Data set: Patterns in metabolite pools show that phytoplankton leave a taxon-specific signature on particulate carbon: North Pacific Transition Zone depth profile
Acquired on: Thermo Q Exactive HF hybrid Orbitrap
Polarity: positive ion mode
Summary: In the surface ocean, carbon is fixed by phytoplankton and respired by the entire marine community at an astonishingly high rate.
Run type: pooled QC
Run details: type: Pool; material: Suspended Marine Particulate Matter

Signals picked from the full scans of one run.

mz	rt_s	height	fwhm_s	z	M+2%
256.264	747	3.3e4	31	-	-
109.102	748	4.0e4	130	-	-
372.190	750	1.8e5	11	-	-
84.012	750	9.5e4	34	-	-
418.160	751	1.7e5	10	-	-
135.077	751	5.6e4	224	-	-
185.034	753	4.0e4	10	-	-
174.124	753	5.1e4	67	-	-
82.066	753	3.5e4	10	-	-
545.940	753	3.2e4	20	-	-
202.108	754	3.1e4	10	-	-
175.083	755	9.4e4	11	-	-
162.076	756	5.1e4	13	-	-
199.181	756	4.3e4	147	-	-
101.026	757	3.7e4	45	-	-
120.102	757	3.6e4	92	-	-
185.077	759	8.4e4	10	-	-
458.883	759	3.7e4	37	-	-
91.030	760	3.1e4	51	-	-
115.059	761	8.1e4	6	-	-
190.050	762	3.6e4	46	-	-
150.091	762	3.5e4	27	-	-
193.109	762	3.4e4	31	-	-
414.989	762	6.2e4	36	-	-
265.080	762	3.7e4	12	-	-
156.138	762	3.4e4	24	-	-
100.051	762	3.3e4	43	-	-
223.021	762	3.1e4	15	-	-
336.326	762	3.1e4	14	-	-
169.108	762	3.0e4	13	-	-
312.910	763	5.6e4	148	-	-
167.050	763	4.3e4	7	-	-
158.154	763	3.9e4	43	-	-
122.097	764	4.5e4	57	-	-
733.854	764	3.2e4	10	-	-
175.087	764	3.1e4	20	-	-
384.221	764	3.1e4	6	-	-
238.067	765	5.6e4	8	-	-
134.045	767	1.9e5	9	-	-
456.885	767	3.9e4	45	-	-
326.925	767	3.3e4	17	-	-
179.093	767	3.2e4	50	-	-
401.248	768	5.1e4	26	-	-
270.279	768	3.7e4	49	-	-
396.005	768	3.1e4	6	-	-
587.750	768	3.0e4	21	-	-
540.211	769	6.2e4	55	-	-
126.078	769	5.0e4	56	-	-
180.055	769	3.8e4	61	-	-
82.066	769	3.2e4	9	-	-
167.007	770	4.7e4	97	-	-
356.938	770	4.5e4	64	-	-
314.908	770	3.2e4	24	-	-
170.118	770	3.1e4	13	-	-
121.076	771	6.4e4	72	-	-
134.118	771	3.7e4	17	-	-
188.128	771	3.1e4	7	-	-
288.290	772	3.1e4	20	-	-
64.065	772	3.9e4	75	-	-
74.033	772	3.3e4	8	-	-
200.008	773	3.1e4	5	-	-
587.248	774	6.5e4	5	-	-
181.048	774	4.7e4	42	-	-
373.962	774	3.8e4	46	-	-
711.880	774	3.4e4	10	-	-
144.102	774	3.1e4	51	-	-
187.144	775	5.8e4	38	-	-
249.185	775	4.0e4	69	-	-
324.846	775	3.7e4	44	-	-
384.221	775	3.4e4	33	-	-
177.113	775	3.4e4	9	-	-
228.069	776	3.8e4	14	-	-
227.524	778	3.8e4	22	-	-
169.097	778	3.0e4	33	-	-
83.015	779	1.0e5	34	-	-
165.008	779	8.9e4	81	-	-
98.061	779	4.6e4	147	-	-
155.107	779	3.4e4	20	-	-
216.086	780	4.1e4	42	-	-
523.896	780	3.3e4	18	-	-
396.037	780	3.1e4	4	-	-
164.178	781	3.5e4	15	-	-
187.999	781	3.0e4	19	-	-
158.027	782	4.3e4	83	-	-
72.045	782	3.5e4	28	-	-
480.940	782	3.0e4	20	-	-
156.102	782	3.6e4	8	-	-
178.098	783	4.0e4	9	-	-
241.025	783	3.8e4	57	-	-
115.087	783	3.7e4	66	-	-
133.105	783	3.0e4	17	-	-
203.037	784	3.6e4	79	-	-
105.954	785	1.0e5	93	-	-
105.066	785	6.1e4	80	-	-
185.034	785	4.4e4	33	-	-
82.053	785	3.3e4	57	-	-
194.129	785	3.1e4	8	-	-
227.520	788	4.5e4	27	-	-
710.880	788	3.3e4	16	-	-
95.049	789	3.2e4	19	-	-
138.091	790	3.8e4	77	-	-
85.040	790	3.5e4	8	-	-
161.096	790	3.3e4	4	-	-
316.995	790	3.0e4	30	-	-
712.879	791	4.0e4	106	-	-
180.054	791	5.4e4	15	-	-
163.526	791	4.6e4	38	-	-
164.611	791	4.1e4	66	-	-
181.122	791	3.4e4	24	-	-
401.248	791	3.2e4	37	-	-
181.048	793	4.7e4	18	-	-
277.199	793	3.8e4	152	-	-
156.138	793	3.4e4	32	-	-
114.067	793	3.0e4	5	-	-
267.061	794	4.2e4	7	-	-
223.057	796	3.6e4	5	-	-
333.026	796	3.4e4	43	-	-
329.964	796	3.3e4	36	-	-
115.059	797	9.1e4	20	-	-
91.030	797	3.2e4	9	-	-
370.991	797	3.2e4	24	-	-
164.178	798	3.4e4	11	-	-
456.959	798	3.4e4	39	-	-
126.075	798	3.2e4	9	-	-
150.112	798	3.1e4	62	-	-
277.088	799	4.3e4	101	-	-
180.113	799	3.3e4	52	-	-
232.119	799	3.2e4	56	-	-
167.154	801	4.7e4	163	-	-
289.000	801	3.2e4	14	-	-
496.917	801	3.0e4	24	-	-
60.058	802	1.5e5	42	-	-
309.041	802	1.4e5	35	-	-
710.880	802	3.5e4	13	-	-
173.031	803	7.9e4	9	-	-
626.910	803	4.5e4	9	-	-
277.053	803	3.2e4	7	-	-
121.966	803	3.2e4	7	-	-
270.148	804	3.7e4	42	-	-
111.039	804	3.7e4	7	-	-
545.940	804	3.4e4	35	-	-
228.069	804	3.2e4	42	-	-
105.034	806	3.0e4	5	-	-
411.989	807	1.3e5	40	-	-
544.939	807	7.9e4	18	-	-
464.993	807	4.3e4	18	-	-
466.990	807	4.0e4	24	-	-
95.049	807	3.6e4	15	-	-
153.091	807	3.1e4	21	-	-
145.076	807	3.1e4	48	-	-
167.050	808	4.5e4	7	-	-
115.095	808	4.0e4	95	-	-
133.105	808	3.2e4	15	-	-
170.140	808	3.0e4	20	-	-
137.082	809	3.1e4	24	-	-
154.005	810	3.0e4	23	-	-
711.881	810	3.2e4	7	-	-
139.050	811	3.0e4	24	-	-
116.119	812	1.3e5	47	-	-
227.523	813	4.3e4	31	-	-
733.852	816	3.5e4	31	-	-
322.848	816	3.3e4	36	-	-
413.987	817	7.1e4	32	-	-
162.009	817	4.8e4	33	-	-
354.978	817	4.2e4	83	-	-
126.076	817	3.6e4	30	-	-
115.060	818	6.7e4	18	-	-
113.082	818	3.2e4	23	-	-
284.988	819	8.2e4	25	-	-
139.098	819	3.5e4	5	-	-
137.056	820	3.6e4	12	-	-
222.024	820	3.2e4	23	-	-
370.991	822	4.0e4	74	-	-
140.056	822	3.4e4	39	-	-
88.051	822	3.4e4	29	-	-
180.113	822	3.1e4	8	-	-
206.078	823	3.1e4	20	-	-
228.019	824	4.9e4	79	-	-
333.027	824	3.0e4	17	-	-
122.689	825	4.0e4	17	-	-
123.393	825	3.6e4	30	-	-
82.053	826	3.1e4	24	-	-
127.098	828	1.7e5	61	-	-
396.005	829	4.1e4	64	-	-
191.093	829	3.3e4	33	-	-
170.118	829	3.1e4	16	-	-
211.097	829	3.0e4	5	-	-
415.982	829	4.7e4	53	-	-
85.077	829	3.5e4	14	-	-
163.075	830	5.3e4	190	-	-
545.940	830	4.0e4	34	-	-
145.108	830	3.9e4	54	-	-
130.098	830	3.6e4	62	-	-
456.959	830	3.5e4	7	-	-
175.098	830	3.3e4	10	-	-
74.033	830	3.2e4	5	-	-
356.938	830	3.1e4	18	-	-
197.995	830	3.1e4	29	-	-
394.007	831	8.2e4	117	-	-
182.078	831	6.6e4	49	-	-
